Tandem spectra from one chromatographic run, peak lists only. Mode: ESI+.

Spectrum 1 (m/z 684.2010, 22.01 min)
{"masses": [147.065, 149.045, 167.055, 207.032, 209.011, 221.084, 223.064, 225.043, 227.022, 239.095, 266.999, 281.051, 285.010, 295.103, 299.061, 324.986, 339.038, 341.017, 342.996, 344.977, 355.070, 359.028, 400.984, 415.037, 418.995, 429.088, 475.003, 489.053],
 "heights": [6, 32, 6, 7, 2, 47, 8, 34, 1, 18, 9, 19, 24, 3, 18, 2, 1, 100, 2, 2, 78, 96, 18, 3, 6, 45, 8, 2]}

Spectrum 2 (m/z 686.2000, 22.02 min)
{"masses": [147.065, 149.045, 151.041, 221.084, 222.084, 223.080, 225.043, 226.042, 227.039, 239.095, 240.096, 241.092, 266.999, 281.051, 282.052, 283.050, 285.009, 286.010, 287.007, 299.062, 301.058, 341.017, 342.018, 343.015, 355.069, 356.070, 357.067, 359.028, 360.029, 361.026, 402.983, 420.991, 429.087, 430.089, 431.087, 477.001],
 "heights": [9, 58, 11, 72, 13, 26, 46, 12, 15, 24, 8, 11, 8, 21, 7, 13, 26, 11, 13, 16, 8, 84, 54, 100, 60, 34, 64, 80, 39, 87, 18, 8, 26, 19, 51, 13]}

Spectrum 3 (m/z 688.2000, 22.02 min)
{"masses": [147.065, 149.045, 151.042, 221.084, 222.085, 223.080, 225.044, 226.043, 227.039, 239.094, 241.091, 281.050, 283.049, 285.010, 286.008, 287.006, 301.061, 341.016, 342.018, 343.015, 344.015, 345.015, 355.070, 356.071, 357.067, 358.069, 359.033, 359.055, 360.029, 361.026, 362.026, 363.025, 402.981, 431.086, 432.086, 433.084],
 "heights": [11, 46, 16, 37, 14, 34, 34, 17, 35, 15, 14, 11, 20, 12, 13, 14, 11, 28, 36, 100, 39, 38, 23, 26, 67, 34, 30, 27, 30, 87, 36, 34, 12, 34, 23, 31]}

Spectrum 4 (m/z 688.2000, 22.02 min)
{"masses": [221.250, 222.149, 223.139, 267.023, 269.970, 282.025, 283.105, 285.133, 341.057, 342.124, 343.054, 344.079, 344.989, 355.206, 356.100, 357.149, 358.156, 359.038, 360.142, 361.139, 363.069, 373.215, 374.285, 429.087, 430.098, 431.110, 432.111, 433.100, 446.227, 447.166, 448.414, 449.297, 655.275, 669.859, 671.068, 671.693],
 "heights": [4, 2, 1, 1, 2, 1, 2, 1, 4, 3, 15, 7, 6, 7, 6, 16, 9, 8, 2, 2, 2, 1, 1, 15, 25, 100, 62, 80, 2, 3, 2, 3, 1, 1, 4, 3]}

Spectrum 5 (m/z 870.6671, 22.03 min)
{"masses": [506.456, 528.477, 564.188, 586.300, 685.692, 687.719, 728.294, 729.452, 772.740, 785.399, 788.596, 811.495, 812.714, 821.918, 828.370, 834.741, 835.725, 850.842, 852.269, 853.127],
 "heights": [1, 4, 1, 1, 46, 3, 2, 2, 1, 1, 2, 9, 100, 1, 1, 5, 2, 1, 2, 3]}

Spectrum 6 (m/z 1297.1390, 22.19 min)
{"masses": [1072.982, 1087.095, 1100.973, 1161.046, 1174.335, 1175.111, 1191.102, 1208.279, 1249.075, 1263.049, 1264.946, 1280.543, 1281.297],
 "heights": [1, 1, 2, 3, 3, 19, 2, 2, 24, 100, 16, 2, 2]}

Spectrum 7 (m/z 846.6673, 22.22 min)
{"masses": [184.135, 504.441, 661.809, 663.746, 684.140, 705.698, 758.190, 759.299, 786.839, 787.755, 788.747, 803.607, 810.681, 811.834, 828.636],
 "heights": [2, 1, 12, 1, 2, 17, 3, 3, 2, 9, 100, 1, 3, 1, 1]}

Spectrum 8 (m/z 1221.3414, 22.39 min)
{"masses": [281.120, 282.080, 325.053, 338.826, 341.224, 355.190, 356.142, 359.126, 360.247, 371.254, 372.229, 429.064, 430.094, 430.782, 446.240, 490.449, 502.127, 503.252, 504.154, 578.246, 592.318, 615.892, 627.425, 630.661, 807.694, 816.421, 821.374, 857.790, 947.638, 948.433, 962.892, 1132.977, 1170.474, 1184.656, 1185.574, 1186.370],
 "heights": [30, 3, 10, 4, 24, 38, 7, 10, 7, 4, 4, 42, 38, 2, 5, 5, 5, 35, 11, 4, 4, 4, 7, 6, 7, 3, 4, 4, 4, 4, 7, 6, 6, 4, 34, 100]}

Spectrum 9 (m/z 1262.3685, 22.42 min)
{"masses": [535.002, 659.748, 678.618, 687.888, 701.481, 744.199, 747.501, 816.089, 819.390, 836.601, 892.343, 901.255, 951.952, 1063.521, 1076.782, 1087.216, 1101.456, 1175.160, 1199.958, 1244.987, 1245.742],
 "heights": [16, 15, 8, 6, 13, 24, 17, 8, 35, 8, 20, 25, 12, 19, 17, 27, 25, 100, 18, 5, 6]}

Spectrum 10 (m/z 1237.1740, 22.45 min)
{"masses": [830.904, 832.223, 843.743, 938.972, 1010.957, 1013.206, 1025.396, 1027.112, 1100.445, 1101.059, 1114.081, 1115.130, 1116.245, 1117.238, 1129.372, 1130.468, 1131.163, 1131.890, 1147.135, 1149.153, 1189.065, 1202.539, 1203.253, 1204.368, 1205.165, 1207.182, 1219.324, 1220.851, 1221.567, 1222.308],
 "heights": [2, 1, 1, 1, 1, 5, 1, 12, 8, 27, 5, 32, 1, 1, 3, 18, 55, 1, 1, 2, 100, 10, 32, 6, 20, 3, 1, 32, 6, 3]}

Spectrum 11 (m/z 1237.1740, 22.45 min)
{"masses": [819.354, 831.653, 844.172, 878.099, 952.116, 965.967, 1011.187, 1012.043, 1026.282, 1040.288, 1099.063, 1100.195, 1113.190, 1114.187, 1128.386, 1129.187, 1130.164, 1130.966, 1146.866, 1188.071, 1189.046, 1201.482, 1202.219, 1203.960, 1219.423, 1220.306, 1221.320, 1222.047],
 "heights": [1, 1, 1, 3, 1, 1, 1, 6, 9, 1, 6, 40, 8, 39, 2, 14, 54, 1, 1, 100, 2, 6, 35, 19, 8, 26, 3, 1]}

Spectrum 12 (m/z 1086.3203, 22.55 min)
{"masses": [265.048, 267.018, 281.075, 282.018, 298.807, 325.014, 341.037, 355.022, 356.138, 359.046, 359.906, 371.175, 372.243, 429.056, 430.104, 445.204, 446.105, 503.137, 504.082, 577.236, 578.161, 790.732, 799.215, 800.326, 851.713, 982.410, 983.254, 996.430, 998.890, 1021.780, 1037.262, 1038.216, 1038.906, 1052.366, 1054.025, 1071.281],
 "heights": [3, 6, 16, 7, 5, 3, 16, 55, 29, 4, 4, 10, 6, 38, 32, 6, 9, 38, 29, 3, 5, 3, 3, 4, 3, 4, 9, 3, 4, 5, 17, 100, 5, 27, 3, 3]}

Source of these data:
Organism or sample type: Homo sapiens
Instrument: LTQ Orbitrap Velos
Method: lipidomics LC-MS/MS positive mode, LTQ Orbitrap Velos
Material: hepatocarcinoma cell line cells
Time: 48 h
Extract: chloroform/methanol lipid phase (MPLEx)
Treatment: Ebola virus infection
Title: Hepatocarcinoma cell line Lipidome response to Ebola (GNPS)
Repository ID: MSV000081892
